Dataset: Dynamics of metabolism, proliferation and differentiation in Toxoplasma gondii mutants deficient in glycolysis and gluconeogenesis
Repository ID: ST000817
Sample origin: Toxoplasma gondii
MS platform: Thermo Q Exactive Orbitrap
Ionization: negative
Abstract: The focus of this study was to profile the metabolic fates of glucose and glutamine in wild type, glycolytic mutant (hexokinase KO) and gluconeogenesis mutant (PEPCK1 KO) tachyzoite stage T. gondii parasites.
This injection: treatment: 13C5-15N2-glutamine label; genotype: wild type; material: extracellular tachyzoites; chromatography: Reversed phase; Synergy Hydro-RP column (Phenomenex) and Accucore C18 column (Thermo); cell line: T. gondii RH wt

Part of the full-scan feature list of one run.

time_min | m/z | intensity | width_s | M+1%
1.52 | 462.735 | 4.6e5 | 4 | -
1.52 | 312.865 | 4.1e5 | 6 | -
1.52 | 362.792 | 3.8e5 | 7 | -
1.52 | 220.871 | 1.7e6 | 6 | -
1.52 | 220.047 | 1.1e6 | 9 | -
1.52 | 313.021 | 9.8e5 | 11 | -
1.52 | 290.856 | 8.8e5 | 5 | -
1.52 | 304.833 | 8.4e5 | 5 | -
1.52 | 334.792 | 6.4e5 | 6 | -
1.52 | 263.097 | 6.3e5 | 3 | -
1.52 | 554.885 | 5.5e5 | 6 | -
1.52 | 496.927 | 5.5e5 | 6 | -
1.52 | 296.801 | 5.3e5 | 5 | -
1.52 | 438.968 | 5.1e5 | 6 | -
1.52 | 430.779 | 3.9e5 | 5 | -
1.52 | 660.774 | 3.8e5 | 8 | -
1.53 | 181.071 | 3.4e6 | 5 | 7
1.53 | 284.775 | 1.4e6 | 12 | -
1.53 | 238.089 | 1.0e6 | 4 | -
1.53 | 357.003 | 9.7e5 | 14 | -
1.53 | 325.949 | 8.8e5 | 13 | -
1.53 | 242.029 | 8.5e5 | 5 | -
1.53 | 546.854 | 6.3e5 | 7 | -
1.53 | 379.012 | 5.2e5 | 8 | -
1.53 | 646.797 | 5.1e5 | 8 | -
1.53 | 443.864 | 4.6e5 | 6 | -
1.53 | 778.688 | 4.5e5 | 7 | -
1.53 | 465.832 | 4.3e5 | 8 | -
1.53 | 542.859 | 4.2e5 | 7 | -
1.53 | 452.706 | 4.1e5 | 7 | -
1.53 | 118.930 | 3.7e5 | 5 | -
1.53 | 152.883 | 2.2e6 | 14 | -
1.53 | 110.898 | 4.8e5 | 7 | -
1.53 | 357.947 | 4.4e5 | 5 | -
1.53 | 181.965 | 3.7e5 | 7 | -
1.54 | 150.886 | 2.2e6 | 16 | -
1.54 | 212.839 | 7.2e5 | 9 | -
1.54 | 644.800 | 4.6e5 | 9 | -
1.54 | 780.685 | 3.7e5 | 8 | -
1.54 | 311.024 | 2.5e6 | 14 | -
1.54 | 486.898 | 1.2e6 | 12 | -
1.54 | 492.082 | 9.2e5 | 11 | -
1.54 | 266.088 | 8.9e5 | 2 | -
1.54 | 364.116 | 8.6e5 | 5 | -
1.54 | 293.113 | 8.3e5 | 4 | -
1.54 | 299.988 | 5.8e5 | 6 | -
1.54 | 394.106 | 5.2e5 | 4 | -
1.54 | 598.867 | 5.0e5 | 5 | -
1.54 | 227.077 | 4.4e5 | 5 | -
1.54 | 528.073 | 4.0e5 | 12 | -
1.54 | 378.132 | 5.9e6 | 5 | 16
1.54 | 210.031 | 5.7e6 | 13 | -
1.54 | 355.006 | 4.8e6 | 15 | 11
1.54 | 118.050 | 3.3e6 | 6 | -
1.54 | 212.028 | 2.2e6 | 12 | -
1.54 | 247.974 | 1.0e6 | 6 | -
1.54 | 349.915 | 1.0e6 | 10 | -
1.54 | 269.987 | 1.0e6 | 14 | -
1.54 | 544.856 | 8.0e5 | 6 | -
1.54 | 328.757 | 7.0e5 | 13 | -
1.54 | 164.038 | 5.9e5 | 8 | -
1.54 | 259.091 | 5.7e5 | 3 | -
1.54 | 267.978 | 5.4e5 | 12 | -
1.54 | 629.064 | 4.4e5 | 11 | -
1.54 | 349.091 | 4.4e5 | 14 | -
1.54 | 220.082 | 4.3e5 | 4 | -
1.54 | 339.141 | 4.2e5 | 2 | -
1.54 | 662.771 | 3.8e5 | 8 | -
1.55 | 295.050 | 4.8e7 | 15 | -
1.55 | 297.047 | 1.7e7 | 14 | -
1.55 | 210.018 | 9.5e6 | 14 | -
1.55 | 232.000 | 6.7e6 | 13 | -
1.55 | 268.801 | 4.9e6 | 13 | -
1.55 | 134.048 | 4.3e6 | 4 | -
1.55 | 154.061 | 4.1e6 | 10 | -
1.55 | 410.968 | 3.9e6 | 13 | -
1.55 | 174.041 | 2.2e6 | 8 | -
1.55 | 233.997 | 2.0e6 | 13 | -
1.55 | 291.956 | 1.9e6 | 11 | -
1.55 | 151.068 | 1.8e6 | 13 | -
1.55 | 528.882 | 1.7e6 | 8 | -
1.55 | 613.090 | 1.3e6 | 13 | -
1.55 | 368.983 | 1.3e6 | 14 | -
1.55 | 239.095 | 1.2e6 | 12 | -
1.55 | 426.942 | 1.2e6 | 12 | -
1.55 | 370.980 | 1.0e6 | 11 | -
1.55 | 282.778 | 9.2e5 | 12 | -
1.55 | 278.019 | 8.5e5 | 7 | -
1.55 | 327.946 | 8.1e5 | 10 | -
1.55 | 557.128 | 7.8e5 | 14 | -
1.55 | 335.978 | 7.7e5 | 8 | -
1.55 | 240.090 | 7.3e5 | 10 | -
1.55 | 673.046 | 7.3e5 | 9 | -
1.55 | 596.870 | 7.2e5 | 6 | -
1.55 | 299.043 | 6.6e5 | 11 | -
1.55 | 607.999 | 5.6e5 | 5 | -
1.55 | 430.936 | 5.2e5 | 9 | -
1.55 | 494.929 | 4.5e5 | 6 | -
1.55 | 552.038 | 4.4e5 | 8 | -
1.55 | 249.971 | 4.1e5 | 5 | -
1.55 | 631.061 | 4.1e5 | 9 | -
1.55 | 571.106 | 4.0e5 | 6 | -
1.55 | 230.997 | 3.7e5 | 6 | -
1.55 | 269.974 | 3.7e5 | 6 | -
1.55 | 412.965 | 4.0e6 | 12 | 12
1.55 | 212.015 | 2.9e6 | 14 | -
1.55 | 419.171 | 1.5e6 | 5 | 16
1.55 | 176.009 | 1.1e6 | 6 | -
1.55 | 484.901 | 1.1e6 | 9 | -
1.55 | 272.795 | 9.4e5 | 14 | -
1.55 | 530.879 | 9.0e5 | 10 | -
1.55 | 286.772 | 9.0e5 | 13 | -
1.55 | 550.041 | 8.5e5 | 8 | -
1.55 | 305.933 | 7.8e5 | 10 | -
1.55 | 407.873 | 7.6e5 | 10 | -
1.55 | 602.815 | 6.6e5 | 6 | -
1.55 | 390.159 | 6.5e5 | 13 | -
1.55 | 354.013 | 6.5e5 | 13 | -
1.55 | 209.015 | 5.9e5 | 7 | -
1.55 | 209.081 | 5.9e5 | 11 | -
1.55 | 307.930 | 5.6e5 | 6 | -
1.55 | 150.052 | 5.5e5 | 13 | -
1.55 | 552.888 | 4.6e5 | 7 | -
1.55 | 556.134 | 4.5e5 | 5 | -
1.55 | 363.892 | 4.1e5 | 7 | -
1.55 | 365.889 | 3.9e5 | 8 | -
1.56 | 188.049 | 1.8e6 | 10 | -
1.56 | 267.990 | 1.7e6 | 14 | -
1.56 | 470.114 | 1.0e6 | 11 | -
1.56 | 347.918 | 9.9e5 | 8 | -
1.56 | 209.021 | 5.5e5 | 6 | -
1.56 | 609.996 | 5.3e5 | 5 | -
1.56 | 474.917 | 5.1e5 | 5 | -
1.56 | 384.089 | 4.5e5 | 5 | -
1.56 | 423.848 | 4.2e5 | 11 | -
1.56 | 251.115 | 4.2e5 | 7 | -
1.56 | 386.716 | 3.8e5 | 8 | -
1.56 | 412.154 | 4.8e6 | 5 | 9
1.56 | 458.182 | 4.7e6 | 4 | 19
1.56 | 195.050 | 3.6e6 | 10 | -
1.56 | 151.055 | 2.4e6 | 13 | -
1.56 | 322.069 | 2.2e6 | 3 | -
1.56 | 151.062 | 2.1e6 | 13 | -
1.56 | 472.920 | 1.8e6 | 12 | -
1.56 | 298.051 | 1.6e6 | 14 | -
1.56 | 124.006 | 1.5e6 | 6 | -
1.56 | 134.061 | 1.5e6 | 9 | -
1.56 | 586.841 | 7.3e5 | 8 | -
1.56 | 671.049 | 6.9e5 | 11 | -
1.56 | 405.877 | 6.5e5 | 9 | -
1.56 | 190.046 | 5.3e5 | 12 | -
1.56 | 417.155 | 5.2e5 | 5 | -
1.56 | 604.812 | 5.1e5 | 8 | -
1.56 | 414.143 | 5.0e5 | 6 | -
1.56 | 578.291 | 4.1e5 | 4 | -
1.56 | 764.712 | 3.8e5 | 3 | -
1.56 | 566.014 | 3.7e5 | 3 | -
1.57 | 152.059 | 4.3e7 | 14 | -
1.57 | 152.071 | 3.2e7 | 14 | -
1.57 | 353.009 | 7.2e6 | 14 | -
1.57 | 296.054 | 3.8e6 | 15 | -
1.57 | 266.804 | 3.1e6 | 13 | -
1.57 | 289.959 | 3.0e6 | 11 | -
1.57 | 468.926 | 2.7e6 | 11 | -
1.57 | 555.132 | 1.7e6 | 14 | -
1.57 | 147.042 | 1.6e6 | 14 | -
1.57 | 107.065 | 1.5e6 | 13 | -
1.57 | 414.962 | 1.4e6 | 13 | 20
1.57 | 434.123 | 1.3e6 | 12 | -
1.57 | 615.087 | 1.1e6 | 12 | -
1.57 | 470.098 | 9.4e5 | 13 | -
1.57 | 526.885 | 8.5e5 | 9 | -
1.57 | 326.760 | 8.3e5 | 8 | -
1.57 | 239.016 | 7.7e5 | 15 | -
1.57 | 327.109 | 6.1e5 | 13 | -
1.57 | 217.029 | 6.0e5 | 7 | -
1.57 | 346.056 | 5.6e5 | 14 | -
1.57 | 704.755 | 4.8e5 | 9 | -
1.57 | 324.763 | 4.5e5 | 9 | -
1.57 | 788.963 | 4.3e5 | 6 | -
1.57 | 729.008 | 4.2e5 | 8 | -
1.57 | 327.135 | 3.9e5 | 3 | -
1.57 | 472.096 | 3.8e5 | 11 | -
1.57 | 225.992 | 3.8e5 | 12 | -
1.57 | 444.674 | 3.8e5 | 9 | -
1.57 | 409.871 | 3.7e5 | 6 | -
1.57 | 470.923 | 3.5e6 | 13 | -
1.57 | 270.798 | 2.7e6 | 14 | -
1.57 | 412.141 | 1.2e6 | 13 | -
1.57 | 139.983 | 8.6e5 | 3 | -
1.57 | 488.895 | 7.7e5 | 10 | -
1.57 | 588.838 | 7.6e5 | 9 | -
1.57 | 731.005 | 6.1e5 | 7 | -
1.57 | 151.075 | 5.5e5 | 12 | -
1.57 | 384.719 | 5.2e5 | 7 | -
1.57 | 272.843 | 4.9e5 | 19 | -
1.57 | 530.927 | 4.5e5 | 15 | -
1.57 | 594.873 | 4.4e5 | 9 | -
1.57 | 776.691 | 4.4e5 | 2 | -
1.57 | 502.633 | 4.3e5 | 10 | -
1.57 | 231.003 | 4.1e5 | 8 | -
1.57 | 648.794 | 3.7e5 | 8 | -
1.58 | 532.924 | 4.4e5 | 16 | -
1.58 | 137.040 | 1.7e6 | 15 | -
1.59 | 256.059 | 6.2e6 | 8 | 9
1.59 | 504.189 | 6.1e6 | 2 | 22
1.59 | 217.048 | 2.8e6 | 8 | -
1.59 | 215.032 | 1.7e6 | 7 | -
1.59 | 312.095 | 1.4e6 | 2 | -
1.59 | 219.045 | 9.4e5 | 9 | -
1.59 | 390.172 | 7.1e5 | 9 | -
1.59 | 372.147 | 5.4e5 | 3 | -
1.59 | 483.177 | 4.5e5 | 2 | -
1.59 | 171.077 | 1.5e6 | 3 | -
1.59 | 394.130 | 1.3e6 | 6 | 17
1.59 | 481.161 | 9.8e5 | 3 | -
1.59 | 286.071 | 5.0e5 | 2 | -
1.59 | 245.043 | 4.3e5 | 7 | -
1.60 | 302.066 | 1.8e7 | 3 | 9
1.60 | 211.108 | 4.2e6 | 7 | 11
1.60 | 185.092 | 1.8e6 | 3 | -
1.60 | 215.103 | 1.6e6 | 3 | -
1.60 | 281.055 | 6.2e5 | 3 | -
1.60 | 243.062 | 5.6e5 | 3 | -
1.60 | 303.063 | 4.0e5 | 3 | -
1.60 | 201.088 | 3.2e6 | 4 | 9
1.60 | 279.039 | 2.0e6 | 4 | 15
1.60 | 133.026 | 5.7e5 | 14 | -
1.60 | 260.089 | 4.7e5 | 3 | -
1.60 | 269.055 | 4.1e5 | 2 | -
1.60 | 301.107 | 3.9e5 | 3 | -
1.60 | 259.047 | 3.9e5 | 3 | -
1.60 | 228.099 | 3.7e5 | 3 | -
1.61 | 233.078 | 1.8e7 | 7 | 9
1.61 | 247.093 | 1.1e7 | 9 | 10
1.61 | 261.073 | 1.0e7 | 10 | 9
1.61 | 475.191 | 2.1e6 | 14 | 21
1.61 | 231.062 | 1.7e6 | 12 | -
1.61 | 243.099 | 1.6e6 | 14 | -
1.61 | 229.083 | 1.2e6 | 12 | -
1.61 | 318.131 | 1.0e6 | 11 | -
1.61 | 199.969 | 8.9e5 | 13 | -
1.61 | 267.074 | 7.9e5 | 3 | -
1.61 | 485.193 | 7.8e5 | 5 | -
1.61 | 291.037 | 6.9e5 | 7 | -
1.61 | 441.166 | 6.1e5 | 3 | -
1.61 | 180.066 | 5.2e5 | 5 | -
1.61 | 287.042 | 4.6e5 | 10 | -
1.61 | 217.083 | 1.0e7 | 12 | -
1.61 | 137.027 | 5.3e6 | 2 | -
1.61 | 203.067 | 5.2e6 | 8 | 7
1.61 | 275.089 | 4.4e6 | 13 | 12
1.61 | 170.832 | 2.2e6 | 6 | -
1.61 | 274.105 | 2.1e6 | 9 | 12
1.61 | 173.056 | 1.9e6 | 5 | -
1.61 | 299.079 | 1.6e6 | 3 | 16
1.61 | 168.835 | 1.4e6 | 6 | -
1.61 | 146.045 | 1.4e6 | 10 | -
1.61 | 172.829 | 1.1e6 | 6 | -
1.61 | 306.076 | 1.1e6 | 13 | -
1.61 | 471.177 | 1.0e6 | 3 | -
1.61 | 304.115 | 9.6e5 | 3 | -
1.61 | 319.032 | 8.4e5 | 12 | -
1.61 | 135.970 | 7.7e5 | 10 | -
1.61 | 114.055 | 4.7e5 | 3 | -
1.61 | 194.083 | 4.3e5 | 2 | -
1.61 | 119.016 | 4.3e5 | 2 | -
1.61 | 320.110 | 4.2e5 | 2 | -
1.61 | 334.126 | 3.7e5 | 3 | -
1.62 | 472.968 | 8.3e5 | 16 | -
1.62 | 136.023 | 7.5e5 | 3 | -
1.62 | 401.146 | 1.1e6 | 4 | -
1.62 | 351.960 | 4.3e5 | 12 | -
1.62 | 455.182 | 1.1e6 | 5 | -
1.62 | 474.965 | 5.1e5 | 16 | -
1.63 | 207.836 | 6.0e5 | 4 | -
1.63 | 140.011 | 4.0e5 | 20 | -
1.63 | 134.090 | 3.8e5 | 7 | -
1.63 | 205.839 | 5.6e5 | 5 | -
1.64 | 174.828 | 4.4e5 | 6 | -
1.65 | 415.010 | 1.7e6 | 15 | -
1.65 | 270.846 | 5.3e5 | 13 | -
1.66 | 357.051 | 3.0e6 | 13 | -
1.66 | 212.886 | 8.8e5 | 17 | -
1.66 | 330.801 | 5.7e5 | 15 | -
1.66 | 236.866 | 5.0e5 | 17 | -
1.67 | 128.034 | 6.3e6 | 13 | -
1.67 | 272.019 | 1.0e6 | 14 | -
1.67 | 214.883 | 5.6e5 | 16 | -
1.67 | 132.945 | 4.0e5 | 11 | -
1.67 | 417.006 | 7.0e5 | 14 | -
1.67 | 328.804 | 3.7e5 | 13 | -
1.68 | 154.927 | 2.6e6 | 21 | -
1.68 | 150.030 | 1.1e6 | 15 | -
1.68 | 156.924 | 9.7e5 | 20 | -
1.68 | 617.132 | 4.4e5 | 12 | -
1.69 | 335.069 | 2.0e6 | 13 | -
1.69 | 218.086 | 9.4e5 | 11 | -
1.69 | 294.001 | 4.4e5 | 14 | -
1.70 | 133.013 | 1.3e6 | 10 | -
1.70 | 188.056 | 7.9e5 | 10 | -
1.70 | 129.031 | 4.3e5 | 12 | -
1.71 | 137.027 | 4.4e6 | 6 | -
1.71 | 133.045 | 4.3e6 | 13 | -
1.71 | 335.092 | 5.7e5 | 13 | -
1.71 | 133.051 | 9.0e5 | 13 | -
1.71 | 255.057 | 3.9e5 | 5 | -
1.72 | 245.078 | 9.3e6 | 13 | 11
1.72 | 231.098 | 6.3e6 | 12 | 9
1.72 | 160.841 | 3.2e6 | 11 | -
1.72 | 162.838 | 3.0e6 | 10 | -
1.72 | 197.807 | 1.3e6 | 11 | -
1.72 | 195.810 | 9.6e5 | 11 | -
1.72 | 164.835 | 9.3e5 | 12 | -
1.72 | 258.110 | 7.9e5 | 12 | -
1.72 | 199.804 | 6.2e5 | 11 | -
1.72 | 187.072 | 3.2e6 | 11 | -
1.72 | 253.060 | 1.0e6 | 9 | -
1.72 | 288.120 | 8.7e5 | 13 | -
1.72 | 294.891 | 4.8e5 | 9 | -
1.72 | 187.041 | 4.7e5 | 5 | -
1.72 | 260.097 | 4.7e5 | 9 | -
1.73 | 136.052 | 6.0e5 | 10 | -
1.73 | 147.029 | 8.8e5 | 10 | -
1.73 | 191.019 | 5.8e5 | 10 | -
1.73 | 309.922 | 4.1e5 | 12 | -
1.74 | 134.048 | 8.9e7 | 13 | -
1.74 | 249.966 | 9.0e5 | 11 | -
1.74 | 195.033 | 8.3e5 | 11 | 16
1.74 | 172.022 | 6.8e5 | 9 | -
1.74 | 268.102 | 3.8e5 | 3 | -
1.75 | 170.025 | 1.7e6 | 10 | -
1.75 | 129.038 | 4.2e5 | 11 | -
1.75 | 269.106 | 8.3e5 | 9 | -
1.75 | 303.037 | 4.8e5 | 14 | -
1.75 | 259.995 | 4.7e5 | 11 | -
1.76 | 317.954 | 4.0e5 | 13 | -
1.77 | 251.963 | 6.3e5 | 11 | -
1.77 | 307.924 | 4.0e5 | 6 | -
1.78 | 192.007 | 8.5e6 | 13 | -
1.78 | 194.004 | 2.7e6 | 13 | -
1.78 | 202.036 | 1.9e6 | 8 | -
1.78 | 606.075 | 9.1e5 | 19 | -
1.78 | 291.088 | 8.5e5 | 6 | -
1.78 | 254.008 | 7.6e5 | 10 | -
1.78 | 309.098 | 7.2e5 | 10 | -
1.78 | 452.089 | 6.8e5 | 13 | -
1.78 | 185.993 | 6.4e5 | 13 | -
1.78 | 191.004 | 4.4e5 | 10 | -
1.78 | 253.999 | 3.8e5 | 7 | -
1.78 | 259.094 | 3.8e6 | 9 | -
1.79 | 119.025 | 5.6e5 | 2 | -
1.79 | 302.136 | 1.4e6 | 5 | 14
1.79 | 330.131 | 1.1e6 | 14 | 16
1.79 | 376.139 | 3.8e5 | 5 | -
1.80 | 130.086 | 8.9e5 | 9 | -
1.80 | 360.142 | 6.2e5 | 8 | -
1.80 | 338.113 | 7.3e5 | 8 | -
1.80 | 249.055 | 7.2e5 | 9 | -
1.80 | 190.036 | 6.4e5 | 4 | -
1.80 | 278.071 | 5.9e5 | 3 | -
1.80 | 293.055 | 4.3e5 | 4 | -
1.81 | 121.032 | 2.7e7 | 4 | -
1.81 | 117.018 | 5.8e6 | 3 | 8
1.81 | 277.060 | 3.0e6 | 4 | 11
1.81 | 314.136 | 2.0e6 | 4 | -
1.81 | 344.147 | 1.5e6 | 4 | 16
1.81 | 357.089 | 9.0e5 | 3 | -
1.81 | 371.157 | 8.1e5 | 4 | 21
1.81 | 200.973 | 7.9e5 | 4 | -
1.81 | 219.077 | 5.1e5 | 3 | -
1.81 | 189.020 | 3.8e5 | 4 | -
1.81 | 431.179 | 3.7e5 | 4 | -
1.82 | 120.028 | 1.7e6 | 3 | -
1.82 | 174.977 | 5.3e5 | 3 | -
1.82 | 258.932 | 4.9e5 | 4 | -
1.82 | 240.991 | 3.8e5 | 3 | -
1.82 | 281.106 | 2.6e6 | 4 | -
1.82 | 178.991 | 2.4e6 | 3 | -
1.82 | 180.988 | 7.7e5 | 3 | -
1.82 | 265.055 | 4.1e5 | 2 | -
1.82 | 236.950 | 3.9e5 | 3 | -
1.82 | 381.114 | 4.9e5 | 3 | -
1.83 | 213.124 | 8.5e5 | 4 | -
1.83 | 147.065 | 3.9e5 | 5 | -
1.84 | 225.088 | 2.4e6 | 5 | 10
1.84 | 328.152 | 6.1e5 | 5 | 21
1.84 | 134.061 | 3.8e5 | 14 | -
1.85 | 276.062 | 6.6e5 | 6 | -
1.85 | 254.080 | 3.6e6 | 5 | 10
1.85 | 401.168 | 5.7e5 | 8 | -
1.85 | 353.160 | 4.5e5 | 5 | -
1.86 | 218.103 | 2.6e7 | 6 | 10
1.86 | 456.203 | 8.4e5 | 3 | 18
1.87 | 357.041 | 8.1e5 | 30 | -
1.87 | 298.141 | 3.7e5 | 5 | -
1.88 | 164.071 | 6.1e5 | 6 | -
1.91 | 304.097 | 4.7e5 | 9 | -
1.91 | 238.931 | 3.8e5 | 27 | -
1.95 | 234.859 | 5.8e5 | 21 | -
